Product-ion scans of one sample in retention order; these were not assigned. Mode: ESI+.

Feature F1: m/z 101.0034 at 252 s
79.019 ... 42
88.023 ... 89
89.987 ... 14
97.030 ... 84
98.908 ... 6
101.003 ... 100

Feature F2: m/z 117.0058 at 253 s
106.109 ... 86
107.000 ... 100
108.003 ... 100
117.009 ... 100

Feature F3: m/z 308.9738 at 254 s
136.976 ... 32
152.947 ... 23
154.986 ... 21
170.956 ... 65
188.967 ... 38
190.964 ... 35
230.957 ... 35
232.999 ... 19
240.099 ... 24
248.969 ... 100
250.968 ... 26
266.978 ... 31
274.093 ... 28
307.381 ... 19

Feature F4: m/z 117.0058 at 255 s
86.004 ... 39
112.956 ... 26
115.005 ... 43
115.025 ... 34
117.006 ... 100

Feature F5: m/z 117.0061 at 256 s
74.937 ... 11
97.992 ... 17
105.951 ... 14
106.001 ... 22
112.956 ... 23
117.004 ... 100

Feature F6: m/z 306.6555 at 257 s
104.107 ... 20
152.941 ... 15
154.944 ... 18
167.044 ... 23
170.951 ... 18
181.031 ... 20
184.073 ... 50
188.967 ... 38
230.956 ... 31
240.099 ... 100
248.970 ... 54
277.155 ... 20
285.075 ... 32
286.164 ... 22

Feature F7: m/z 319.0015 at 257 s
162.972 ... 39
180.987 ... 81
198.943 ... 9
198.996 ... 44
240.099 ... 14
240.987 ... 100
241.097 ... 9
242.992 ... 10
258.998 ... 19
278.708 ... 11
280.157 ... 10
295.677 ... 10
300.187 ... 21
313.209 ... 16

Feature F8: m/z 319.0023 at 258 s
84.960 ... 15
162.975 ... 68
180.960 ... 17
180.986 ... 80
181.988 ... 12
198.994 ... 34
238.111 ... 11
240.101 ... 16
240.987 ... 100
241.991 ... 12
257.012 ... 15
258.999 ... 20
288.109 ... 12
313.209 ... 18

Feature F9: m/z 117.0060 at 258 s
113.964 ... 100

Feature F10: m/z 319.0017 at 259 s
149.007 ... 8
154.943 ... 8
159.010 ... 12
162.971 ... 41
167.046 ... 14
180.984 ... 100
198.994 ... 38
238.112 ... 8
240.987 ... 68
241.989 ... 11
249.123 ... 8
259.001 ... 14
260.970 ... 9
261.006 ... 13

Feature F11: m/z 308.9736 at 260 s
136.974 ... 38
152.945 ... 29
170.954 ... 31
172.953 ... 23
184.072 ... 38
188.965 ... 81
230.960 ... 35
232.952 ... 21
234.008 ... 22
248.972 ... 100
266.983 ... 17
285.070 ... 43
303.080 ... 45
307.168 ... 16

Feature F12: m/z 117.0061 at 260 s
79.024 ... 14
86.004 ... 41
105.014 ... 36
109.952 ... 26
117.005 ... 100

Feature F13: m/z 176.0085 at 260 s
116.004 ... 9
119.051 ... 18
124.992 ... 10
125.011 ... 24
131.956 ... 9
135.006 ... 9
137.003 ... 15
145.036 ... 8
146.007 ... 100
147.007 ... 26
147.916 ... 5
156.020 ... 13
156.047 ... 7
160.950 ... 9

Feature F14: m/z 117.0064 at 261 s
105.020 ... 44
105.935 ... 28
106.023 ... 28
107.000 ... 65
110.962 ... 41
111.040 ... 31
114.043 ... 23
117.003 ... 100

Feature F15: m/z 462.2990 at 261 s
155.010 ... 9
158.152 ... 8
206.119 ... 10
249.276 ... 10
290.282 ... 26
291.282 ... 9
301.292 ... 9
309.297 ... 9
388.261 ... 18
396.115 ... 10
405.470 ... 9
425.355 ... 11
441.501 ... 10
462.298 ... 100

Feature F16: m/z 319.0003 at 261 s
135.084 ... 10
158.083 ... 11
162.973 ... 46
175.906 ... 12
179.001 ... 10
180.984 ... 100
181.987 ... 13
198.994 ... 15
199.992 ... 9
240.990 ... 76
241.995 ... 16
249.123 ... 9
258.986 ... 27
260.996 ... 13

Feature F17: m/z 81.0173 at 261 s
79.022 ... 14
81.017 ... 100

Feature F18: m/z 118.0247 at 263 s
87.009 ... 39
97.018 ... 24
113.966 ... 16
116.005 ... 100

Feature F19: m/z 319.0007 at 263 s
84.963 ... 13
160.074 ... 13
162.953 ... 27
162.977 ... 68
163.976 ... 20
170.895 ... 15
180.984 ... 100
181.235 ... 14
199.001 ... 38
238.974 ... 12
240.985 ... 86
259.005 ... 30
268.112 ... 15
317.230 ... 17

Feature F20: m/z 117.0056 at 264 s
74.938 ... 97
97.996 ... 91
115.018 ... 100
117.006 ... 63

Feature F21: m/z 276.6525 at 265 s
118.086 ... 38
124.998 ... 28
130.996 ... 37
180.912 ... 49
180.941 ... 37
184.073 ... 100
196.932 ... 33
198.963 ... 39
219.042 ... 34
232.971 ... 63
234.093 ... 39
240.115 ... 37
256.005 ... 91
260.019 ... 38

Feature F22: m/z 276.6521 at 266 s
85.066 ... 29
124.999 ... 25
136.930 ... 33
158.039 ... 100
162.087 ... 30
162.948 ... 33
172.957 ... 26
176.048 ... 33
181.026 ... 27
184.070 ... 33
185.079 ... 31
205.072 ... 28
228.984 ... 47
239.239 ... 49

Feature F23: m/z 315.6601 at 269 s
150.950 ... 100
168.960 ... 57
180.981 ... 44
214.943 ... 50
240.986 ... 39
256.007 ... 70
274.009 ... 40
279.230 ... 50
286.163 ... 45
293.146 ... 42
294.143 ... 85
306.139 ... 88
312.031 ... 82
313.278 ... 46

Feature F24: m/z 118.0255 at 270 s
97.006 ... 12
110.989 ... 10
116.006 ... 100

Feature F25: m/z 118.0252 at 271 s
107.003 ... 58
108.005 ... 21
116.005 ... 100

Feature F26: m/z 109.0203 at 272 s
77.999 ... 17
86.005 ... 21
87.006 ... 100
90.948 ... 10
95.011 ... 25
96.007 ... 43
96.124 ... 7
98.016 ... 30
98.125 ... 17
107.017 ... 20

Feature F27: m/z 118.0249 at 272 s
85.945 ... 16
86.005 ... 16
95.008 ... 17
104.029 ... 22
107.015 ... 8
109.022 ... 26
109.985 ... 9
112.958 ... 20
116.006 ... 100

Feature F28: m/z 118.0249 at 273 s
79.019 ... 100
98.013 ... 39
107.000 ... 45
108.975 ... 51
116.004 ... 48

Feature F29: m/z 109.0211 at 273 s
78.000 ... 14
79.022 ... 15
86.007 ... 24
87.004 ... 100
88.004 ... 16
95.008 ... 17
96.010 ... 24
103.961 ... 11
105.016 ... 17
109.021 ... 14

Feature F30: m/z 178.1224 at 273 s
80.025 ... 6
91.056 ... 5
100.076 ... 5
100.961 ... 5
101.003 ... 100
116.006 ... 7
119.018 ... 5
120.944 ... 8
127.006 ... 8
147.006 ... 14
148.004 ... 13
152.966 ... 13
155.974 ... 7
178.124 ... 61

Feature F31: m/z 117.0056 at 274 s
78.492 ... 61
105.499 ... 53
107.003 ... 80
108.493 ... 100
117.005 ... 36

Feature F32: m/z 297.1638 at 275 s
79.020 ... 48
95.087 ... 60
152.107 ... 41
194.043 ... 45
197.973 ... 50
214.941 ... 75
228.979 ... 100
239.237 ... 83
256.005 ... 88
274.017 ... 50
288.986 ... 45
294.145 ... 69
295.154 ... 51
297.166 ... 62

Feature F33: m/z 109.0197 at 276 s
87.003 ... 100
90.945 ... 27
95.033 ... 38
96.009 ... 34
98.015 ... 56
99.005 ... 28

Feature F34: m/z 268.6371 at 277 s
86.094 ... 81
95.083 ... 66
114.016 ... 51
158.043 ... 61
170.914 ... 58
188.922 ... 69
189.080 ... 53
210.967 ... 54
225.753 ... 47
226.936 ... 58
228.118 ... 66
244.953 ... 100
252.005 ... 54
258.050 ... 49

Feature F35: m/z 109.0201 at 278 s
85.949 ... 23
87.004 ... 12
94.989 ... 21
95.010 ... 40
96.011 ... 100
99.948 ... 16
104.015 ... 19
106.028 ... 13

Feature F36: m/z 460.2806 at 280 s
174.134 ... 7
176.988 ... 12
177.995 ... 7
249.890 ... 8
290.273 ... 7
318.668 ... 7
327.675 ... 8
337.269 ... 8
399.232 ... 12
417.238 ... 38
418.235 ... 17
442.355 ... 7
443.167 ... 7
460.284 ... 100

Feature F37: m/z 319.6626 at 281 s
86.097 ... 14
112.990 ... 16
154.941 ... 15
162.949 ... 18
162.976 ... 53
180.983 ... 100
184.072 ... 16
240.986 ... 52
241.991 ... 19
242.289 ... 18
259.000 ... 22
281.158 ... 37
290.160 ... 48
308.692 ... 14

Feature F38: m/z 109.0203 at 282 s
87.006 ... 85
95.009 ... 68
96.010 ... 100
99.013 ... 17
99.946 ... 15
100.021 ... 19
107.019 ... 35
109.019 ... 62

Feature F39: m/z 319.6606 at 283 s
98.988 ... 22
154.940 ... 32
162.972 ... 48
178.089 ... 20
180.983 ... 89
184.068 ... 33
198.992 ... 71
210.966 ... 23
216.982 ... 25
240.986 ... 100
242.993 ... 36
258.999 ... 53
281.162 ... 40
296.060 ... 24

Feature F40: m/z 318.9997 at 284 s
118.916 ... 17
158.041 ... 12
162.972 ... 24
180.985 ... 100
181.985 ... 17
188.931 ... 14
193.967 ... 13
198.998 ... 42
240.986 ... 57
259.002 ... 31
275.022 ... 14
281.156 ... 14
290.160 ... 27
296.216 ... 14

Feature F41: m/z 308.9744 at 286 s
88.041 ... 14
136.979 ... 22
143.033 ... 14
154.987 ... 18
170.957 ... 50
188.966 ... 21
190.962 ... 25
199.061 ... 15
247.096 ... 14
248.966 ... 100
250.972 ... 16
256.114 ... 15
274.093 ... 19
292.093 ... 25

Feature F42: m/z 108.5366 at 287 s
76.999 ... 38
87.005 ... 44
88.956 ... 31
90.950 ... 40
95.010 ... 100
95.029 ... 13
96.010 ... 36
105.016 ... 68

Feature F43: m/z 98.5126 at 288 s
87.002 ... 100
88.020 ... 16
95.010 ... 54
96.009 ... 42
97.010 ... 39

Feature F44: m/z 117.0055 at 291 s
74.939 ... 61
88.080 ... 80
92.951 ... 72
95.009 ... 70
115.005 ... 65
117.008 ... 100

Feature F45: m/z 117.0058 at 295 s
104.999 ... 86
117.005 ... 100

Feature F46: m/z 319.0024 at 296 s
162.973 ... 100
165.027 ... 15
176.150 ... 13
180.011 ... 13
180.984 ... 71
198.995 ... 28
201.024 ... 13
208.087 ... 12
240.986 ... 34
242.986 ... 22
258.999 ... 24
261.008 ... 13
274.096 ... 15
275.159 ... 12

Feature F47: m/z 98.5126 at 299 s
87.004 ... 56
96.009 ... 100

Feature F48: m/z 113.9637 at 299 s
90.950 ... 22
99.005 ... 13
108.009 ... 9
108.958 ... 8
113.963 ... 100

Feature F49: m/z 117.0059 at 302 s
78.015 ... 100
107.999 ... 81

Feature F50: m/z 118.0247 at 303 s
79.022 ... 100
116.015 ... 76

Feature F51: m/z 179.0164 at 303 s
101.003 ... 100
101.999 ... 13
102.125 ... 11
102.971 ... 11
119.049 ... 33
132.962 ... 12
134.944 ... 11
135.958 ... 12
137.971 ... 10
142.003 ... 8
148.003 ... 11
152.971 ... 11
168.958 ... 10
174.952 ... 17

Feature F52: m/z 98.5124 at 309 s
76.997 ... 19
80.036 ... 21
87.003 ... 100
95.010 ... 35
96.012 ... 20
97.007 ... 28

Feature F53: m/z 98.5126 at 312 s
78.000 ... 65
79.021 ... 25
86.005 ... 45
87.003 ... 43
88.956 ... 30
90.946 ... 30
95.012 ... 27
96.010 ... 100
97.006 ... 49

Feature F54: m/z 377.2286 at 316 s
79.018 ... 4
82.947 ... 4
137.035 ... 4
149.025 ... 5
154.940 ... 4
178.983 ... 6
248.072 ... 4
272.850 ... 5
295.025 ... 7
301.143 ... 38
303.374 ... 5
341.235 ... 4
375.256 ... 13
377.232 ... 100

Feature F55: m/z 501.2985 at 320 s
120.966 ... 8
195.002 ... 14
341.303 ... 33
342.304 ... 6
364.973 ... 5
443.252 ... 15
461.262 ... 100
462.268 ... 14
470.764 ... 6
471.275 ... 6
477.226 ... 11
487.290 ... 5
495.234 ... 8
501.294 ... 25

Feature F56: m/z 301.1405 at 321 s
118.923 ... 13
136.931 ... 20
154.943 ... 16
162.968 ... 13
172.953 ... 34
190.961 ... 14
192.961 ... 18
210.969 ... 15
228.978 ... 18
246.985 ... 11
270.107 ... 10
270.148 ... 14
279.149 ... 32
301.141 ... 100

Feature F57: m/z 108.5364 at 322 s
86.007 ... 16
87.006 ... 100
88.029 ... 28
95.006 ... 26
96.010 ... 55
99.017 ... 11

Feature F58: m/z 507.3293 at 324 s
104.110 ... 4
136.977 ... 3
248.036 ... 2
359.135 ... 3
367.312 ... 5
368.339 ... 2
381.197 ... 3
396.093 ... 2
446.967 ... 3
461.267 ... 12
462.267 ... 6
504.307 ... 5
505.306 ... 8
507.330 ... 100

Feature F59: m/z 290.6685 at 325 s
85.103 ... 66
104.109 ... 48
140.999 ... 45
149.023 ... 52
184.068 ... 61
188.965 ... 47
192.959 ... 55
215.945 ... 50
228.976 ... 100
231.953 ... 52
241.099 ... 48
244.957 ... 55
254.995 ... 60
256.004 ... 87

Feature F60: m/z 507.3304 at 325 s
202.961 ... 3
339.285 ... 3
367.321 ... 3
368.324 ... 3
371.277 ... 4
381.187 ... 3
421.224 ... 3
435.229 ... 4
449.104 ... 3
461.263 ... 6
462.264 ... 3
504.304 ... 14
505.323 ... 5
507.328 ... 100

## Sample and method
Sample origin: Mus musculus
MS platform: maXis
Study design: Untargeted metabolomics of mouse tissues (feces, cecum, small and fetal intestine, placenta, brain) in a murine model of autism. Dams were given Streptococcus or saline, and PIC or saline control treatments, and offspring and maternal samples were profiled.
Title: CalTech murine model autism study
